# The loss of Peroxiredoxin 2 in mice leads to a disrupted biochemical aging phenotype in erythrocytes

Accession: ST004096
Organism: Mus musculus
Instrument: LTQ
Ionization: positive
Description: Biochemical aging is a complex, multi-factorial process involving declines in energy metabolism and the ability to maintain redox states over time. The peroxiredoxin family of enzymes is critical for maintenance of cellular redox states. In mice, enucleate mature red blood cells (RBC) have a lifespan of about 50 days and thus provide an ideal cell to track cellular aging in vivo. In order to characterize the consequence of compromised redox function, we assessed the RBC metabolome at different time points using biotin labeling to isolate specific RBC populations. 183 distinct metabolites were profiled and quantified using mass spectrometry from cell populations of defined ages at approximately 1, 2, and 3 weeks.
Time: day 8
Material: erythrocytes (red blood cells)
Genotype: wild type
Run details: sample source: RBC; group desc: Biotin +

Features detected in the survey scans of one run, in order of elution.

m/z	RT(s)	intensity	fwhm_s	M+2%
416.2	148	1.9e4	3	-
236.1	148	1.0e4	22	-
350.2	148	7.4e3	3	-
264.0	149	8.1e3	8	-
120.2	149	7.0e3	23	-
300.1	149	6.7e4	2	-
188.0	149	4.8e4	3	-
419.1	149	1.5e4	6	-
113.2	149	8.4e3	23	-
206.1	150	4.6e4	2	-
319.1	150	1.3e4	2	-
305.0	150	8.9e3	3	-
441.8	150	1.4e4	4	-
328.1	151	1.9e4	2	-
411.1	151	1.3e4	19	-
175.0	152	2.2e4	24	-
177.0	152	1.7e4	23	-
474.1	152	2.2e4	2	13
183.1	152	1.9e4	24	-
331.0	152	8.9e3	11	-
127.2	152	1.9e4	14	-
233.2	152	1.7e4	23	-
161.0	152	1.7e4	24	-
193.1	153	1.4e4	11	-
235.0	153	1.1e4	29	-
142.2	153	7.8e3	17	-
180.2	153	4.7e4	45	-
218.1	153	2.1e4	24	-
278.3	153	2.0e4	9	-
354.2	153	1.8e4	6	-
126.2	153	1.1e4	5	-
178.1	154	2.2e4	23	-
105.1	154	1.6e4	21	-
274.9	154	1.0e4	3	-
226.1	154	8.3e3	20	-
289.1	154	7.0e3	4	-
227.2	154	4.4e4	2	-
228.1	154	2.7e4	3	-
284.1	154	2.3e4	3	-
258.0	154	1.7e4	3	-
189.1	154	1.7e4	22	-
220.0	154	1.4e4	22	-
219.1	155	2.9e4	2	-
179.1	155	2.6e4	9	-
214.0	155	2.5e4	3	-
257.0	155	9.9e3	5	-
250.2	155	9.0e3	4	-
418.4	155	8.8e3	3	-
238.1	155	6.9e3	8	-
255.2	155	1.2e4	13	-
267.1	155	8.9e3	8	-
156.2	155	8.3e3	13	-
192.1	156	5.3e4	2	-
261.2	156	3.5e4	2	-
162.1	156	2.3e4	23	-
411.8	156	1.2e4	9	-
221.1	156	1.0e4	7	-
336.4	156	9.3e3	7	-
359.9	156	3.9e4	2	6
190.1	156	3.4e4	9	-
299.9	156	2.5e4	2	-
229.0	156	2.1e4	3	-
358.0	156	2.1e4	4	-
230.1	156	1.6e4	18	-
336.8	156	1.4e4	7	-
299.1	156	1.3e4	2	-
372.1	156	9.1e3	4	-
374.8	156	3.5e4	2	-
373.7	156	1.0e4	4	-
442.1	156	1.0e4	4	-
269.1	156	1.0e4	22	-
293.1	156	7.9e3	8	-
438.8	156	7.7e3	2	-
311.1	156	7.0e3	8	-
223.0	157	3.3e4	31	-
352.9	157	1.9e4	2	-
313.0	157	1.6e4	17	-
315.0	157	1.2e4	5	-
406.2	157	1.1e4	3	-
316.9	157	8.6e3	4	-
591.0	157	6.0e4	3	-
458.2	157	5.3e4	2	-
574.6	157	4.9e4	2	-
574.0	157	4.7e4	2	-
301.9	157	3.9e4	3	-
423.1	157	3.4e4	2	-
456.2	157	3.3e4	3	-
453.5	157	3.3e4	2	-
422.0	157	2.8e4	2	-
431.1	157	2.4e4	2	-
452.7	157	1.9e4	2	-
407.2	157	1.6e4	3	-
382.1	157	1.5e4	4	-
618.8	157	1.3e4	1	-
460.3	157	1.2e4	2	-
775.5	157	1.1e4	3	-
428.2	157	9.7e3	2	-
468.2	157	8.9e3	2	-
592.6	157	8.2e3	3	-
413.2	157	8.0e3	2	-
401.3	157	7.9e3	7	-
399.3	157	7.9e3	4	-
594.0	157	7.5e3	3	-
244.9	158	6.1e4	3	-
318.9	158	3.2e4	2	-
383.5	158	3.1e4	3	-
608.9	158	3.0e4	2	-
244.0	158	3.0e4	3	-
614.9	158	2.8e4	2	-
216.1	158	2.8e4	3	-
628.2	158	1.8e4	2	-
408.0	158	1.7e4	2	-
455.6	158	1.5e4	2	-
596.9	158	1.3e4	3	-
611.9	158	1.2e4	3	-
451.6	158	9.5e3	5	-
312.5	158	8.5e3	4	-
596.0	158	8.5e3	2	-
412.2	158	8.0e3	5	-
575.3	158	6.9e3	3	-
367.0	158	6.1e4	2	-
315.9	158	4.6e4	3	-
300.8	158	2.4e4	3	-
417.1	158	2.0e4	2	-
433.1	158	1.7e4	2	-
382.3	158	1.6e4	3	-
568.8	158	1.5e4	2	-
400.1	158	1.2e4	2	-
614.1	158	1.2e4	2	-
435.1	158	1.1e4	2	-
572.8	158	9.6e3	2	-
434.2	158	8.7e3	2	-
421.4	158	8.6e3	1	-
425.1	158	8.5e3	3	-
590.1	158	8.3e3	2	-
617.9	158	8.2e3	2	-
402.1	158	7.3e3	1	-
403.2	158	6.9e3	2	-
621.0	158	6.9e3	2	-
459.1	158	1.4e4	2	-
287.1	158	1.3e4	6	-
243.2	158	1.1e4	7	-
274.1	159	8.3e3	6	-
288.1	159	7.3e3	7	-
140.2	159	1.5e4	3	-
281.1	159	9.4e3	12	-
210.0	160	2.7e4	6	-
268.1	160	2.6e4	3	-
176.1	160	2.1e4	6	-
192.0	160	1.7e4	6	-
411.1	160	1.5e4	6	-
263.1	160	7.1e3	6	-
194.1	160	2.6e4	5	-
172.2	160	2.5e4	6	-
327.2	160	7.9e3	2	-
199.0	161	5.3e4	5	-
164.0	161	3.5e4	6	-
148.3	161	2.7e4	6	-
357.4	161	2.6e4	2	-
258.1	161	1.7e4	3	-
329.1	161	1.2e4	5	-
363.1	161	8.5e3	2	-
409.9	162	7.9e3	5	-
121.1	162	3.9e4	5	-
233.3	162	1.6e4	5	-
372.1	162	1.5e4	2	-
193.2	162	1.3e4	5	-
264.1	162	9.9e3	5	-
125.2	162	9.6e3	31	-
191.1	163	1.6e4	6	-
209.1	163	3.2e4	3	-
299.1	163	1.0e4	4	-
654.0	164	1.2e4	2	-
331.9	164	1.2e4	3	-
222.0	164	5.5e4	3	-
224.0	164	3.4e4	19	-
231.0	164	2.7e4	3	-
262.0	164	2.5e4	3	-
596.0	164	1.7e4	3	-
285.2	164	1.5e4	2	-
652.8	164	1.5e4	3	-
386.1	164	1.5e4	3	-
333.0	164	1.4e4	4	-
282.3	164	1.2e4	2	-
286.1	164	1.2e4	12	-
421.1	164	1.1e4	3	-
478.0	164	1.0e4	3	-
346.1	164	1.0e4	7	-
659.8	164	9.9e3	3	-
446.0	164	9.9e3	3	-
336.0	164	8.7e3	2	-
373.5	164	8.3e3	3	-
460.2	164	7.9e3	3	-
699.0	164	7.8e3	3	-
656.1	164	7.6e3	3	-
328.1	164	7.2e3	10	-
260.0	164	5.1e4	2	-
851.7	164	4.6e4	2	-
349.8	164	2.8e4	2	-
415.5	164	2.7e4	2	-
